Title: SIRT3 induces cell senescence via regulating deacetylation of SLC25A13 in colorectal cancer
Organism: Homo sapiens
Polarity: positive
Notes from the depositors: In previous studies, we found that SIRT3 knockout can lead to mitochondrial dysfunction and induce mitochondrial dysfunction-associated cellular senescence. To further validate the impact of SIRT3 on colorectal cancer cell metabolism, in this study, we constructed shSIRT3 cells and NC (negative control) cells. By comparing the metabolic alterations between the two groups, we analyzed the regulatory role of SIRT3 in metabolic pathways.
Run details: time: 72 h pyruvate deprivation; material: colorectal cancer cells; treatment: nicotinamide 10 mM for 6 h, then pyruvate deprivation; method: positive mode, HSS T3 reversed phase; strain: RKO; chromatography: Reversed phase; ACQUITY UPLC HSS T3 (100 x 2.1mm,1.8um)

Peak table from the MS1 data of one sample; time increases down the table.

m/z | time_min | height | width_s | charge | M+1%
424.1512 | 9.44 | 1.2e6 | 4 | - | -
317.3145 | 9.44 | 7.3e5 | 6 | - | -
270.2161 | 9.44 | 6.7e5 | 4 | - | -
227.2106 | 9.44 | 4.5e5 | 7 | - | -
243.0864 | 9.45 | 4.8e6 | 5 | 1 | 13
157.1328 | 9.45 | 8.4e5 | 4 | - | -
857.3654 | 9.45 | 4.2e5 | 6 | - | -
450.1669 | 9.47 | 2.4e6 | 6 | 1 | 29
128.1065 | 9.47 | 7.3e5 | 7 | - | -
171.1007 | 9.47 | 4.1e5 | 20 | - | -
1040.0289 | 9.47 | 3.9e5 | 4 | - | -
189.1112 | 9.47 | 3.5e5 | 5 | - | -
693.6888 | 9.49 | 1.9e6 | 5 | 3 | 131
659.8985 | 9.50 | 3.9e5 | 11 | - | -
500.2399 | 9.52 | 3.5e5 | 4 | - | -
176.0697 | 9.53 | 4.2e5 | 5 | - | -
705.2193 | 9.53 | 4.2e5 | 12 | - | -
148.0942 | 9.55 | 8.5e5 | 8 | - | -
110.5214 | 9.55 | 6.9e5 | 10 | - | -
111.5214 | 9.55 | 5.9e5 | 8 | - | -
403.0901 | 9.55 | 4.2e5 | 9 | - | -
714.9724 | 9.55 | 3.7e5 | 17 | - | -
232.1683 | 9.58 | 1.7e6 | 5 | - | -
544.2296 | 9.58 | 8.0e5 | 5 | - | -
188.1999 | 9.58 | 5.9e5 | 4 | - | -
139.1111 | 9.58 | 4.5e5 | 139 | - | -
216.1220 | 9.58 | 3.5e5 | 8 | - | -
190.0704 | 9.58 | 3.2e5 | 4 | - | -
198.1479 | 9.60 | 7.6e5 | 5 | - | -
156.0203 | 9.60 | 5.3e5 | 4 | - | -
216.1583 | 9.60 | 5.3e5 | 5 | - | -
212.1270 | 9.60 | 3.9e5 | 7 | - | -
164.0415 | 9.60 | 3.4e5 | 9 | - | -
153.0903 | 9.60 | 3.3e5 | 44 | - | -
329.1553 | 9.60 | 3.2e5 | 8 | - | -
149.0226 | 9.62 | 4.1e6 | 6 | 1 | 10
181.0486 | 9.62 | 1.4e6 | 5 | - | -
111.0803 | 9.62 | 8.1e5 | 10 | - | -
705.3022 | 9.62 | 3.7e5 | 24 | - | -
217.1060 | 9.63 | 1.1e6 | 6 | - | -
239.0877 | 9.63 | 8.2e5 | 5 | - | -
114.0731 | 9.65 | 1.8e6 | 76 | - | -
110.5215 | 9.65 | 7.8e5 | 9 | - | -
199.0890 | 9.65 | 5.4e5 | 5 | - | -
111.5214 | 9.65 | 4.1e5 | 8 | - | -
163.1320 | 9.66 | 1.4e6 | 5 | - | -
185.1137 | 9.66 | 1.0e6 | 4 | - | -
688.0195 | 9.66 | 6.1e5 | 5 | - | -
688.3548 | 9.66 | 3.4e5 | 4 | - | -
779.8782 | 9.66 | 3.4e5 | 42 | - | -
309.2254 | 9.68 | 7.2e5 | 7 | - | -
331.2072 | 9.68 | 5.5e5 | 7 | - | -
286.1632 | 9.68 | 5.4e5 | 4 | - | -
290.2673 | 9.71 | 1.6e6 | 5 | - | -
472.2883 | 9.71 | 7.0e5 | 5 | - | -
760.4262 | 9.71 | 3.2e5 | 11 | - | -
137.1067 | 9.73 | 3.5e6 | 5 | 1 | 8
659.5894 | 9.73 | 3.2e5 | 10 | - | -
659.6671 | 9.74 | 5.5e5 | 16 | - | -
345.1865 | 9.74 | 4.7e5 | 9 | - | -
146.0594 | 9.76 | 1.4e6 | 5 | - | -
150.0907 | 9.76 | 4.2e5 | 4 | - | -
260.2207 | 9.76 | 3.2e5 | 6 | - | -
471.3042 | 9.78 | 6.0e5 | 5 | - | -
210.1114 | 9.78 | 5.3e5 | 11 | - | -
659.8213 | 9.78 | 4.7e5 | 9 | - | -
244.2258 | 9.79 | 2.2e6 | 4 | 1 | 13
228.1219 | 9.79 | 9.2e5 | 5 | - | -
182.1168 | 9.79 | 8.9e5 | 5 | - | -
857.2637 | 9.81 | 5.0e5 | 19 | - | -
403.0904 | 9.81 | 4.8e5 | 9 | - | -
219.1733 | 9.81 | 3.2e5 | 25 | - | -
352.2438 | 9.84 | 3.9e5 | 6 | - | -
558.2450 | 9.87 | 3.6e6 | 5 | 1 | 32
202.0522 | 9.87 | 7.5e5 | 5 | - | -
714.8058 | 9.87 | 5.9e5 | 7 | - | -
167.1058 | 9.87 | 4.5e5 | 8 | - | -
316.2828 | 9.87 | 4.4e5 | 5 | - | -
769.2373 | 9.87 | 3.7e5 | 26 | - | -
211.1682 | 9.87 | 3.6e5 | 5 | - | -
98.9842 | 9.89 | 1.5e6 | 122 | - | -
183.0772 | 9.91 | 1.4e6 | 6 | - | -
604.3230 | 9.91 | 5.9e5 | 12 | - | -
205.0591 | 9.91 | 3.8e5 | 4 | - | -
129.1269 | 9.92 | 4.3e5 | 9 | - | -
779.7869 | 9.92 | 3.5e5 | 21 | - | -
355.0615 | 9.94 | 5.1e6 | 26 | 1 | 21
260.2571 | 9.94 | 1.4e6 | 4 | - | -
452.1826 | 9.94 | 1.2e6 | 6 | 1 | 22
262.1060 | 9.94 | 7.7e5 | 5 | - | -
484.1548 | 9.95 | 8.7e5 | 5 | - | -
302.3038 | 9.95 | 3.3e5 | 7 | - | -
89.5068 | 9.97 | 3.4e6 | 7 | - | -
223.9872 | 9.97 | 1.6e6 | 9 | - | -
196.0158 | 9.97 | 9.5e5 | 8 | - | -
155.9929 | 9.97 | 8.8e5 | 8 | - | -
99.0137 | 9.97 | 6.9e5 | 6 | - | -
172.9555 | 9.97 | 6.6e5 | 15 | - | -
131.9737 | 9.97 | 6.3e5 | 10 | - | -
246.0203 | 9.97 | 5.1e5 | 6 | - | -
